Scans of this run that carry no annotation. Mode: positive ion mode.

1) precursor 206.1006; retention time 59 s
- 118.065 [8]
- 132.080 [6]
- 142.065 [4]
- 144.079 [5]
- 146.060 [36]
- 147.061 [4]
- 159.093 [7]
- 170.062 [3]
- 188.071 [100]
- 189.074 [15]

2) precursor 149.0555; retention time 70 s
- 105.032 [97]
- 122.019 [97]
- 132.011 [71]
- 133.031 [84]
- 136.049 [100]

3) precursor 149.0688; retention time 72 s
- 90.949 [11]
- 104.008 [15]
- 104.041 [14]
- 105.034 [100]
- 109.997 [14]
- 116.022 [22]
- 130.049 [14]
- 131.999 [10]
- 138.038 [11]
- 139.017 [20]

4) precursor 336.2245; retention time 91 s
- 143.123 [5]
- 149.056 [3]
- 152.983 [3]
- 169.136 [3]
- 206.118 [86]
- 207.121 [14]
- 222.149 [4]
- 282.034 [4]
- 317.088 [5]
- 336.227 [100]

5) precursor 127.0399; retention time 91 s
- 80.048 [5]
- 84.960 [26]
- 96.990 [3]
- 98.086 [3]
- 102.959 [5]
- 102.970 [9]
- 109.029 [3]
- 127.040 [100]

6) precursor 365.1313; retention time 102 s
- 159.087 [4]
- 160.008 [5]
- 203.100 [4]
- 225.041 [4]
- 258.972 [5]
- 269.038 [5]
- 337.699 [7]
- 345.972 [5]
- 356.200 [7]
- 365.135 [100]

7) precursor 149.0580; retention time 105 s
- 97.008 [4]
- 105.034 [43]
- 107.052 [4]
- 108.964 [5]
- 130.090 [8]
- 131.047 [5]
- 137.044 [5]
- 138.988 [2]
- 140.997 [3]
- 149.060 [100]

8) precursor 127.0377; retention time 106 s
- 84.044 [4]
- 84.960 [48]
- 102.975 [4]
- 109.027 [3]
- 117.028 [4]
- 127.037 [100]

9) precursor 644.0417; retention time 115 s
- 152.081 [91]
- 168.066 [100]
- 175.092 [57]
- 300.177 [61]
- 373.951 [70]
- 444.679 [76]
- 484.394 [59]
- 488.783 [63]
- 534.214 [67]
- 579.627 [61]

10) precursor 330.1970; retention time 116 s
- 86.095 [13]
- 88.051 [9]
- 126.052 [13]
- 149.023 [11]
- 149.060 [100]
- 156.076 [26]
- 183.150 [13]
- 211.143 [14]
- 212.158 [12]
- 288.981 [10]

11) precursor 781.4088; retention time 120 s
- 181.100 [12]
- 187.110 [17]
- 204.092 [9]
- 355.194 [25]
- 367.206 [14]
- 553.305 [17]
- 595.300 [14]
- 596.304 [15]
- 637.891 [10]
- 781.412 [100]

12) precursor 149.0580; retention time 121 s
- 78.041 [7]
- 105.033 [28]
- 110.007 [8]
- 126.041 [6]
- 128.044 [5]
- 132.100 [6]
- 149.061 [100]

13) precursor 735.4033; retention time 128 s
- 169.095 [26]
- 171.111 [14]
- 266.153 [17]
- 274.142 [19]
- 365.221 [9]
- 371.192 [70]
- 372.198 [15]
- 462.272 [13]
- 664.368 [10]
- 735.403 [100]

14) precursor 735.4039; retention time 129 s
- 169.098 [19]
- 197.136 [8]
- 199.112 [8]
- 274.137 [12]
- 337.219 [11]
- 371.193 [96]
- 372.199 [11]
- 590.975 [9]
- 651.604 [9]
- 735.402 [100]

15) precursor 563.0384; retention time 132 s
- 173.041 [9]
- 250.937 [8]
- 271.036 [10]
- 272.026 [8]
- 293.016 [100]
- 294.018 [13]
- 311.018 [10]
- 451.775 [10]
- 471.007 [9]
- 526.474 [8]

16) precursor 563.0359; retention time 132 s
- 120.053 [6]
- 271.028 [10]
- 293.015 [100]
- 293.956 [6]
- 294.008 [17]
- 295.014 [19]
- 309.965 [6]
- 311.024 [8]
- 346.179 [6]
- 431.507 [6]

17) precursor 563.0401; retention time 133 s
- 271.032 [10]
- 293.010 [100]
- 294.011 [18]
- 295.019 [11]
- 311.024 [22]
- 363.004 [15]
- 436.030 [11]
- 448.030 [8]
- 483.534 [12]
- 516.987 [12]

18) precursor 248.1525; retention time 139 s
- 119.051 [9]
- 155.119 [26]
- 203.220 [9]
- 210.064 [10]
- 225.091 [100]
- 226.095 [21]
- 229.202 [28]
- 230.210 [14]
- 240.145 [13]
- 248.153 [86]

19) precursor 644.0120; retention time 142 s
- 126.060 [9]
- 212.183 [10]
- 268.982 [10]
- 271.151 [8]
- 294.007 [11]
- 320.009 [9]
- 398.934 [9]
- 477.556 [10]
- 585.992 [9]
- 644.009 [100]

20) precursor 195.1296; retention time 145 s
- 125.084 [100]
- 126.067 [28]
- 126.096 [63]
- 133.987 [29]
- 135.002 [31]
- 137.024 [35]
- 174.027 [29]
- 182.023 [34]
- 183.026 [30]
- 188.126 [28]

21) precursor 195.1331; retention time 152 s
- 110.060 [20]
- 124.078 [23]
- 125.057 [21]
- 125.083 [20]
- 135.043 [52]
- 142.970 [19]
- 144.083 [18]
- 176.053 [22]
- 193.092 [17]
- 195.132 [100]

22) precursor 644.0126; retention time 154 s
- 213.129 [26]
- 238.038 [10]
- 287.921 [11]
- 400.817 [17]
- 524.209 [10]
- 546.128 [10]
- 546.358 [11]
- 569.056 [10]
- 579.253 [10]
- 644.011 [100]

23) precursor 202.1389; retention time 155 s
- 110.058 [13]
- 125.082 [42]
- 126.093 [57]
- 140.098 [22]
- 147.091 [13]
- 166.086 [15]
- 193.098 [12]
- 195.112 [39]
- 199.068 [21]
- 202.139 [100]

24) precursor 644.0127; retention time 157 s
- 213.126 [10]
- 371.652 [10]
- 429.295 [10]
- 487.344 [10]
- 542.130 [12]
- 577.180 [10]
- 601.133 [10]
- 641.001 [12]
- 642.252 [12]
- 644.007 [100]

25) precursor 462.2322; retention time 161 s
- 160.027 [5]
- 179.013 [4]
- 215.141 [5]
- 257.010 [5]
- 271.100 [5]
- 288.895 [5]
- 317.081 [5]
- 412.483 [4]
- 460.229 [10]
- 462.238 [100]

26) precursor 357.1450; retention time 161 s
- 162.901 [10]
- 186.019 [8]
- 208.132 [8]
- 228.910 [8]
- 239.030 [8]
- 256.107 [8]
- 316.798 [9]
- 329.095 [13]
- 332.934 [8]
- 357.141 [100]

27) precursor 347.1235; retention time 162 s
- 88.039 [8]
- 237.153 [9]
- 247.174 [9]
- 267.108 [10]
- 287.163 [9]
- 304.047 [10]
- 310.716 [9]
- 313.071 [10]
- 323.077 [12]
- 347.124 [100]

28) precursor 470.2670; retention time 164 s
- 145.032 [53]
- 177.056 [100]
- 206.120 [58]
- 236.128 [51]
- 276.204 [25]
- 294.216 [40]
- 325.121 [27]
- 326.112 [24]
- 438.125 [26]
- 454.144 [25]

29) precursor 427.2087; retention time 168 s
- 139.061 [7]
- 146.097 [5]
- 171.092 [5]
- 257.130 [5]
- 258.129 [10]
- 303.133 [100]
- 303.199 [5]
- 304.135 [20]
- 329.853 [5]
- 427.208 [69]

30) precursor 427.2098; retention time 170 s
- 139.062 [5]
- 245.091 [3]
- 258.134 [2]
- 268.121 [3]
- 287.129 [5]
- 303.133 [74]
- 304.140 [25]
- 425.162 [4]
- 425.199 [10]
- 427.209 [100]

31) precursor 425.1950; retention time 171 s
- 139.066 [5]
- 172.098 [6]
- 195.026 [5]
- 199.085 [5]
- 244.119 [5]
- 258.134 [5]
- 278.073 [5]
- 303.133 [100]
- 304.138 [20]
- 425.192 [26]

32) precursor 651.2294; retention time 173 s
- 89.061 [12]
- 290.109 [7]
- 337.103 [100]
- 338.044 [9]
- 338.107 [30]
- 393.188 [6]
- 407.075 [7]
- 437.212 [6]
- 546.131 [8]
- 548.183 [7]

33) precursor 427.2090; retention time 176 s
- 139.063 [12]
- 172.064 [5]
- 215.129 [5]
- 245.087 [6]
- 258.134 [7]
- 284.124 [8]
- 303.132 [79]
- 304.135 [25]
- 425.180 [5]
- 427.208 [100]

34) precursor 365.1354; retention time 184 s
- 131.090 [10]
- 158.096 [10]
- 178.012 [11]
- 225.111 [11]
- 236.138 [11]
- 303.923 [11]
- 314.952 [12]
- 337.210 [14]
- 363.180 [12]
- 365.138 [100]

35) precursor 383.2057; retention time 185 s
- 177.005 [12]
- 186.101 [19]
- 201.114 [10]
- 258.118 [10]
- 259.133 [100]
- 260.129 [40]
- 275.096 [9]
- 373.246 [9]
- 381.174 [13]
- 383.210 [49]

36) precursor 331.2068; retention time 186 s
- 86.098 [6]
- 97.065 [5]
- 110.103 [6]
- 149.061 [100]
- 153.123 [7]
- 245.016 [5]
- 252.033 [7]
- 263.077 [6]
- 285.064 [7]
- 331.212 [87]

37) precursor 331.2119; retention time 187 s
- 105.034 [7]
- 149.060 [51]
- 150.066 [16]
- 174.012 [6]
- 194.002 [6]
- 201.129 [6]
- 215.041 [6]
- 253.991 [6]
- 329.186 [13]
- 331.209 [100]

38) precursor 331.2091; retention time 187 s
- 136.936 [3]
- 149.060 [70]
- 150.062 [7]
- 155.036 [4]
- 221.085 [3]
- 222.991 [3]
- 272.068 [3]
- 329.148 [4]
- 329.193 [14]
- 331.211 [100]

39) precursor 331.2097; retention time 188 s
- 120.079 [3]
- 149.061 [46]
- 150.061 [8]
- 215.067 [2]
- 244.048 [3]
- 257.023 [3]
- 263.052 [3]
- 263.103 [2]
- 329.194 [12]
- 331.211 [100]

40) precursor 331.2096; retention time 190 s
- 149.058 [52]
- 150.093 [5]
- 168.043 [6]
- 230.093 [5]
- 270.052 [5]
- 297.060 [5]
- 308.919 [5]
- 317.924 [6]
- 329.195 [11]
- 331.208 [100]

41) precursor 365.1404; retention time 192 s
- 144.082 [7]
- 170.908 [7]
- 171.031 [9]
- 173.073 [7]
- 195.019 [10]
- 195.079 [7]
- 292.049 [9]
- 325.074 [10]
- 339.230 [9]
- 365.138 [100]

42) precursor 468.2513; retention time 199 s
- 140.061 [12]
- 271.148 [12]
- 285.158 [14]
- 337.326 [12]
- 344.171 [100]
- 379.952 [13]
- 421.484 [14]
- 465.222 [17]
- 466.206 [12]
- 468.256 [53]

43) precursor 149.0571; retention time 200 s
- 91.055 [10]
- 105.048 [5]
- 149.060 [100]

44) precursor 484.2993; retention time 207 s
- 131.085 [11]
- 156.082 [10]
- 172.133 [13]
- 296.147 [10]
- 322.920 [9]
- 339.109 [10]
- 360.281 [10]
- 438.299 [10]
- 440.343 [10]
- 484.300 [100]

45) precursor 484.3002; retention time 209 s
- 187.114 [11]
- 255.094 [9]
- 337.094 [15]
- 340.026 [9]
- 344.157 [9]
- 438.305 [16]
- 465.744 [10]
- 467.207 [9]
- 468.190 [9]
- 484.303 [100]

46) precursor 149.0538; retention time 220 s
- 77.041 [27]
- 105.033 [100]
- 106.020 [24]
- 106.037 [37]
- 132.004 [37]

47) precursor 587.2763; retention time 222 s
- 164.074 [3]
- 211.122 [4]
- 343.166 [100]
- 344.170 [18]
- 464.219 [3]
- 466.233 [4]
- 467.244 [3]

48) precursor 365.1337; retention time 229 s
- 135.006 [9]
- 156.045 [10]
- 177.059 [14]
- 211.949 [9]
- 269.163 [13]
- 311.122 [10]
- 321.032 [9]
- 343.065 [9]
- 351.948 [9]
- 365.133 [100]

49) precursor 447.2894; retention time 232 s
- 149.060 [15]
- 166.087 [9]
- 240.130 [10]
- 245.193 [10]
- 251.123 [8]
- 263.053 [8]
- 281.066 [9]
- 291.183 [12]
- 389.063 [10]
- 447.294 [100]

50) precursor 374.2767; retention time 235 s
- 145.103 [9]
- 159.119 [7]
- 161.132 [7]
- 171.117 [7]
- 199.149 [6]
- 213.165 [10]
- 355.264 [100]
- 356.267 [26]
- 357.270 [7]
- 374.276 [9]

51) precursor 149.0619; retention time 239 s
- 103.054 [8]
- 105.034 [29]
- 130.012 [8]
- 131.083 [6]
- 132.003 [8]
- 149.059 [100]

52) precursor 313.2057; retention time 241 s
- 85.033 [13]
- 87.045 [7]
- 105.036 [9]
- 115.061 [6]
- 149.060 [100]
- 151.014 [6]
- 219.025 [6]
- 235.173 [8]
- 262.046 [6]
- 300.122 [7]

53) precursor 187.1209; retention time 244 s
- 105.935 [9]
- 161.986 [15]
- 163.116 [9]
- 164.121 [19]
- 169.983 [12]
- 175.086 [8]
- 176.022 [15]
- 181.953 [15]
- 183.015 [10]
- 187.123 [100]

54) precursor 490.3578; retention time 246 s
- 121.065 [12]
- 165.094 [15]
- 254.061 [12]
- 273.224 [23]
- 394.106 [12]
- 407.049 [18]
- 422.780 [12]
- 430.333 [41]
- 472.358 [34]
- 490.356 [100]

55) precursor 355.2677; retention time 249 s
- 81.073 [16]
- 133.102 [17]
- 157.100 [15]
- 159.113 [13]
- 175.149 [14]
- 177.126 [12]
- 208.130 [10]
- 213.169 [17]
- 276.202 [10]
- 355.267 [100]

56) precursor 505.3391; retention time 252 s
- 134.979 [8]
- 162.102 [8]
- 286.111 [6]
- 312.828 [7]
- 327.128 [6]
- 370.978 [7]
- 404.919 [8]
- 416.075 [7]
- 485.332 [7]
- 505.335 [100]

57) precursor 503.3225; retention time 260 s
- 205.019 [11]
- 332.205 [11]
- 345.964 [10]
- 355.138 [12]
- 434.010 [10]
- 443.290 [11]
- 463.208 [10]
- 469.747 [9]
- 483.366 [11]
- 503.325 [100]

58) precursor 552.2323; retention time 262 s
- 254.991 [13]
- 395.228 [33]
- 413.239 [46]
- 431.251 [21]
- 432.275 [19]
- 493.192 [32]
- 511.206 [32]
- 529.217 [100]
- 530.219 [21]
- 531.208 [14]

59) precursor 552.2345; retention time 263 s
- 395.232 [18]
- 407.066 [14]
- 413.244 [24]
- 431.252 [29]
- 432.253 [21]
- 493.202 [24]
- 511.216 [24]
- 529.218 [100]
- 530.213 [29]
- 531.227 [15]

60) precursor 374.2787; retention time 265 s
- 147.116 [20]
- 159.120 [23]
- 161.134 [13]
- 175.149 [20]
- 308.118 [14]
- 355.268 [100]
- 356.268 [38]
- 357.284 [24]
- 372.244 [18]
- 374.281 [28]

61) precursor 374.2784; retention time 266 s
- 81.071 [16]
- 133.105 [16]
- 159.116 [13]
- 173.137 [15]
- 185.136 [10]
- 199.149 [13]
- 355.265 [100]
- 356.269 [29]
- 357.282 [25]
- 368.197 [16]

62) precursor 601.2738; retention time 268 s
- 253.139 [10]
- 285.116 [11]
- 299.141 [100]
- 300.136 [12]
- 303.137 [26]
- 305.154 [15]
- 410.085 [9]
- 478.182 [13]
- 568.118 [10]
- 598.359 [10]

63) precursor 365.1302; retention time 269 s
- 99.048 [75]
- 124.053 [75]
- 172.977 [86]
- 201.083 [94]
- 212.113 [94]
- 300.147 [97]
- 319.249 [92]
- 347.124 [86]
- 356.017 [100]
- 358.880 [83]

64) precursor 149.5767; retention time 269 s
- 77.039 [70]
- 81.008 [92]
- 105.033 [57]
- 105.045 [89]
- 106.036 [70]
- 121.013 [65]
- 132.097 [70]
- 138.005 [68]
- 138.066 [100]
- 140.029 [68]

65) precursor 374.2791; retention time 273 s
- 145.102 [7]
- 159.118 [5]
- 239.183 [9]
- 245.155 [6]
- 247.171 [5]
- 254.205 [7]
- 355.265 [100]
- 356.269 [32]
- 357.273 [4]
- 374.278 [10]

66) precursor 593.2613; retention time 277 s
- 343.165 [100]
- 344.171 [27]
- 383.338 [11]
- 466.227 [16]
- 467.236 [12]
- 511.207 [13]
- 555.266 [10]
- 573.278 [10]
- 591.269 [15]
- 591.319 [69]

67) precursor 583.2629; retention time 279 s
- 142.940 [6]
- 209.109 [5]
- 297.124 [37]
- 298.121 [6]
- 299.147 [6]
- 463.212 [6]
- 503.121 [5]
- 509.607 [5]
- 547.293 [5]
- 583.260 [100]

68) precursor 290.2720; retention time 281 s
- 120.057 [10]
- 161.129 [11]
- 192.089 [8]
- 231.162 [11]
- 237.159 [10]
- 241.018 [8]
- 242.254 [13]
- 255.157 [7]
- 256.151 [8]
- 290.272 [100]

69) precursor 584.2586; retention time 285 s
- 142.940 [37]
- 237.104 [22]
- 240.127 [24]
- 297.125 [100]
- 299.136 [30]
- 436.190 [15]
- 466.237 [22]
- 482.212 [16]
- 500.205 [16]
- 584.263 [74]

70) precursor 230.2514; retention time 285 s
- 111.043 [7]
- 116.997 [7]
- 149.014 [7]
- 166.017 [7]
- 202.007 [8]
- 212.249 [9]
- 213.245 [8]
- 217.083 [9]
- 220.029 [7]
- 230.249 [100]

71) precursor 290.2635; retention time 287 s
- 87.975 [68]
- 124.091 [61]
- 143.076 [68]
- 144.002 [90]
- 157.090 [76]
- 158.987 [63]
- 200.031 [61]
- 242.241 [100]
- 243.248 [63]
- 284.963 [66]

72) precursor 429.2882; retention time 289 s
- 173.096 [6]
- 179.007 [7]
- 368.234 [6]
- 370.964 [6]
- 387.232 [6]
- 395.005 [6]
- 413.304 [6]
- 427.274 [6]
- 427.325 [10]
- 429.285 [100]

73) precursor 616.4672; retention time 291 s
- 117.090 [29]
- 175.137 [27]
- 243.939 [36]
- 245.939 [37]
- 308.954 [27]
- 540.006 [50]
- 558.021 [35]
- 599.443 [29]
- 600.439 [25]
- 616.470 [100]

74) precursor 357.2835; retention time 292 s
- 81.070 [10]
- 107.086 [12]
- 133.106 [9]
- 161.136 [8]
- 175.151 [11]
- 201.163 [12]
- 215.182 [12]
- 262.190 [10]
- 339.273 [9]
- 357.280 [100]

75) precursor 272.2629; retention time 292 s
- 140.924 [6]
- 183.180 [6]
- 184.004 [6]
- 215.006 [7]
- 230.151 [6]
- 236.231 [7]
- 254.250 [100]
- 255.253 [13]
- 256.265 [6]
- 272.260 [29]

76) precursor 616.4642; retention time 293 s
- 175.133 [55]
- 245.941 [49]
- 246.915 [46]
- 269.934 [53]
- 331.960 [63]
- 393.977 [63]
- 413.983 [81]
- 540.009 [67]
- 599.444 [68]
- 616.470 [100]

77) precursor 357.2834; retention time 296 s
- 121.105 [10]
- 135.118 [18]
- 147.117 [13]
- 149.132 [15]
- 195.140 [11]
- 211.154 [12]
- 235.168 [10]
- 261.188 [11]
- 355.282 [15]
- 357.281 [100]

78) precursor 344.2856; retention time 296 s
- 85.030 [54]
- 95.019 [10]
- 133.106 [10]
- 163.074 [20]
- 199.067 [10]
- 252.016 [10]
- 275.196 [11]
- 312.676 [11]
- 342.259 [24]
- 344.284 [100]

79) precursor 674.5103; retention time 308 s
- 115.078 [14]
- 117.092 [29]
- 131.071 [13]
- 175.133 [15]
- 191.146 [9]
- 233.172 [17]
- 407.322 [9]
- 591.313 [10]
- 657.497 [24]
- 674.513 [100]

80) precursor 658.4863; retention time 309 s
- 117.092 [100]
- 124.084 [6]
- 129.051 [7]
- 175.134 [68]
- 176.136 [8]
- 233.177 [26]
- 291.225 [11]
- 349.259 [7]
- 418.696 [7]
- 656.404 [7]

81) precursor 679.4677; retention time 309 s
- 281.122 [1]
- 337.109 [2]
- 365.137 [3]
- 524.727 [1]
- 538.531 [2]
- 619.339 [1]
- 631.118 [1]
- 662.715 [1]
- 676.521 [1]
- 679.466 [100]

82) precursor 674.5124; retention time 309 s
- 117.093 [56]
- 175.135 [75]
- 189.099 [21]
- 349.263 [20]
- 365.138 [20]
- 370.191 [23]
- 556.765 [21]
- 635.658 [22]
- 657.478 [59]
- 674.510 [100]

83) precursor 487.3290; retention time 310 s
- 162.112 [18]
- 173.133 [6]
- 326.041 [8]
- 415.279 [6]
- 427.210 [9]
- 445.271 [6]
- 449.266 [6]
- 465.211 [8]
- 465.243 [6]
- 487.328 [100]

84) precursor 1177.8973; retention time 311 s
- 201.165 [3]
- 339.269 [3]
- 357.282 [100]
- 358.285 [26]
- 359.292 [4]
- 375.293 [11]
- 376.296 [3]
- 785.600 [33]
- 786.603 [15]
- 787.608 [5]

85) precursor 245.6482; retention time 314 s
- 81.068 [12]
- 95.088 [16]
- 107.082 [11]
- 190.105 [11]
- 206.113 [11]
- 225.137 [56]
- 234.141 [100]
- 237.137 [19]
- 239.095 [12]
- 243.146 [16]

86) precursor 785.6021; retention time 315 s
- 195.141 [4]
- 215.182 [5]
- 247.173 [3]
- 339.271 [7]
- 357.283 [100]
- 358.287 [25]
- 359.289 [3]
- 375.293 [15]
- 376.296 [4]
- 785.601 [11]

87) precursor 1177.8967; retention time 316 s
- 243.213 [2]
- 339.273 [7]
- 357.283 [100]
- 358.287 [22]
- 359.289 [3]
- 375.293 [13]
- 376.296 [4]
- 785.601 [39]
- 786.606 [19]
- 787.608 [6]

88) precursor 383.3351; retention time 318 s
- 119.088 [7]
- 127.108 [7]
- 135.119 [7]
- 161.135 [9]
- 175.150 [6]
- 201.168 [6]
- 207.178 [6]
- 215.175 [8]
- 365.323 [11]
- 383.334 [100]

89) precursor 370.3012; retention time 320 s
- 85.030 [13]
- 195.152 [6]
- 268.260 [7]
- 282.109 [4]
- 310.294 [4]
- 336.320 [4]
- 347.216 [5]
- 353.320 [7]
- 356.211 [13]
- 370.299 [100]

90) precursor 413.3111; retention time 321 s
- 119.086 [16]
- 133.066 [36]
- 147.120 [15]
- 213.165 [15]
- 254.207 [15]
- 395.298 [100]
- 396.300 [24]
- 397.309 [81]
- 398.319 [20]
- 413.308 [79]

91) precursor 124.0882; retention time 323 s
- 84.046 [4]
- 97.076 [4]
- 124.088 [100]

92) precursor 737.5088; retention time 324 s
- 119.087 [1]
- 323.240 [1]
- 337.114 [2]
- 421.125 [1]
- 462.039 [1]
- 465.236 [1]
- 507.846 [1]
- 658.406 [1]
- 734.552 [1]
- 737.510 [100]

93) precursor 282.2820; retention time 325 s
- 149.062 [5]
- 149.139 [10]
- 159.023 [6]
- 181.123 [4]
- 181.156 [4]
- 192.806 [8]
- 199.011 [5]
- 252.273 [11]
- 264.271 [10]
- 282.282 [100]

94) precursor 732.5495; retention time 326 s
- 117.093 [17]
- 166.091 [10]
- 295.100 [10]
- 297.138 [11]
- 353.418 [11]
- 466.365 [11]
- 472.080 [10]
- 477.247 [10]
- 675.365 [11]
- 732.554 [100]

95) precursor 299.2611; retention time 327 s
- 95.088 [3]
- 211.211 [6]
- 245.223 [2]
- 252.273 [12]
- 263.235 [3]
- 264.277 [5]
- 280.266 [2]
- 282.282 [100]
- 283.287 [12]
- 299.260 [5]

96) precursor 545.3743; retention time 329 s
- 162.116 [12]
- 172.095 [11]
- 257.068 [12]
- 280.986 [10]
- 378.275 [11]
- 465.497 [12]
- 500.211 [13]
- 504.329 [11]
- 507.274 [11]
- 545.375 [100]

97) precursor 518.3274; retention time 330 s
- 104.105 [34]
- 135.116 [11]
- 184.073 [100]
- 185.081 [12]
- 300.061 [10]
- 335.259 [15]
- 481.273 [9]
- 483.028 [9]
- 497.311 [16]
- 518.332 [94]

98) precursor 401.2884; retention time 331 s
- 100.081 [10]
- 115.089 [6]
- 119.083 [8]
- 154.967 [6]
- 199.140 [8]
- 245.186 [7]
- 297.304 [7]
- 341.966 [8]
- 399.311 [11]
- 401.290 [100]

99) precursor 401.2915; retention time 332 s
- 122.066 [10]
- 132.018 [8]
- 223.956 [9]
- 274.751 [8]
- 301.125 [10]
- 320.746 [11]
- 358.974 [10]
- 370.996 [9]
- 399.317 [15]
- 401.287 [100]

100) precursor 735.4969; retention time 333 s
- 145.011 [11]
- 175.951 [9]
- 302.033 [10]
- 423.210 [10]
- 426.324 [10]
- 430.286 [10]
- 656.833 [10]
- 679.388 [10]
- 680.997 [11]
- 735.491 [100]

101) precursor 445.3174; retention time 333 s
- 130.025 [8]
- 196.077 [10]
- 202.889 [9]
- 260.865 [11]
- 306.300 [12]
- 326.204 [8]
- 395.267 [8]
- 442.371 [11]
- 443.337 [9]
- 445.315 [100]

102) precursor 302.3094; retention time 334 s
- 81.071 [5]
- 108.091 [5]
- 252.272 [6]
- 253.279 [8]
- 264.271 [8]
- 282.282 [100]
- 283.288 [35]
- 284.298 [9]
- 285.292 [10]
- 302.307 [18]

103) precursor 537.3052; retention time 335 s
- 87.046 [6]
- 181.101 [6]
- 335.865 [6]
- 476.111 [6]
- 501.389 [7]
- 521.397 [6]
- 534.379 [16]
- 535.077 [8]
- 535.407 [8]
- 537.309 [100]

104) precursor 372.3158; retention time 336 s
- 85.029 [34]
- 88.024 [9]
- 91.058 [10]
- 97.071 [9]
- 147.119 [12]
- 301.260 [10]
- 313.246 [10]
- 314.241 [9]
- 370.303 [55]
- 372.315 [100]

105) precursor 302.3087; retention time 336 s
- 240.271 [7]
- 252.265 [12]
- 254.289 [8]
- 264.274 [11]
- 265.274 [5]
- 267.068 [5]
- 282.282 [100]
- 283.285 [42]
- 284.296 [33]
- 302.305 [20]

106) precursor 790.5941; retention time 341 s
- 135.105 [9]
- 175.129 [23]
- 233.151 [12]
- 365.187 [9]
- 558.223 [11]
- 690.305 [11]
- 728.036 [10]
- 759.396 [13]
- 787.682 [9]
- 790.595 [100]

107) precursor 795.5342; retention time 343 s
- 203.021 [86]
- 233.146 [81]
- 286.110 [78]
- 293.063 [83]
- 368.023 [100]
- 407.330 [78]
- 423.209 [81]
- 477.114 [100]
- 538.479 [86]
- 731.106 [83]

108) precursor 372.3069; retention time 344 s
- 76.041 [18]
- 85.030 [100]
- 86.031 [17]
- 211.205 [19]
- 244.937 [23]
- 284.971 [16]
- 313.240 [61]
- 314.232 [26]
- 353.272 [20]
- 370.303 [34]

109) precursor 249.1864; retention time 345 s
- 82.027 [8]
- 124.078 [11]
- 139.006 [11]
- 150.115 [8]
- 153.128 [9]
- 172.995 [8]
- 175.902 [10]
- 193.122 [9]
- 223.186 [12]
- 249.188 [100]

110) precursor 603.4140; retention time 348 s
- 190.958 [10]
- 340.990 [9]
- 341.309 [92]
- 342.322 [8]
- 465.332 [11]
- 516.978 [8]
- 557.288 [14]
- 583.334 [8]
- 600.411 [14]
- 603.410 [100]

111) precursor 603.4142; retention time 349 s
- 305.213 [10]
- 337.103 [14]
- 341.308 [65]
- 342.276 [15]
- 343.295 [14]
- 557.283 [14]
- 564.262 [17]
- 583.338 [11]
- 584.331 [12]
- 603.412 [100]

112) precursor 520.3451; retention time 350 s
- 86.099 [2]
- 104.108 [18]
- 125.001 [11]
- 184.075 [64]
- 185.080 [4]
- 258.112 [2]
- 385.349 [2]
- 502.333 [3]
- 518.349 [2]
- 520.345 [100]

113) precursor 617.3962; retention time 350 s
- 243.944 [24]
- 245.936 [17]
- 246.926 [14]
- 269.940 [14]
- 309.953 [17]
- 413.982 [20]
- 476.000 [14]
- 540.016 [36]
- 558.023 [16]
- 617.391 [100]

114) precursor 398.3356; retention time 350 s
- 85.030 [100]
- 86.028 [14]
- 100.076 [26]
- 133.071 [16]
- 144.107 [21]
- 181.991 [15]
- 215.025 [16]
- 228.919 [17]
- 337.959 [17]
- 396.316 [45]

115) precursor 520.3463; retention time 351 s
- 86.096 [3]
- 104.108 [15]
- 105.112 [2]
- 125.002 [5]
- 166.064 [2]
- 184.075 [58]
- 185.077 [3]
- 337.290 [2]
- 502.335 [4]
- 520.345 [100]

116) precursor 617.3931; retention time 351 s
- 245.940 [17]
- 277.090 [15]
- 287.953 [11]
- 289.944 [13]
- 329.961 [15]
- 349.967 [11]
- 413.984 [17]
- 415.973 [12]
- 540.013 [27]
- 617.391 [100]

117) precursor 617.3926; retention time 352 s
- 245.934 [15]
- 247.933 [21]
- 393.971 [14]
- 413.983 [19]
- 455.989 [16]
- 476.004 [24]
- 478.003 [17]
- 540.010 [46]
- 558.011 [14]
- 617.394 [100]

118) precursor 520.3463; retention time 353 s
- 86.096 [2]
- 104.107 [18]
- 105.109 [1]
- 125.001 [9]
- 166.068 [2]
- 184.075 [61]
- 185.077 [2]
- 337.277 [3]
- 502.334 [4]
- 520.345 [100]

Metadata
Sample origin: Homo sapiens
MS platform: impact
Sample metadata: clinical group: healthy; extract: ethanol-water (9:1); method: C18 reverse phase, ESI positive, Maxis Impact HD; material: feces; time: day 12
Project: Malawi Legume Study
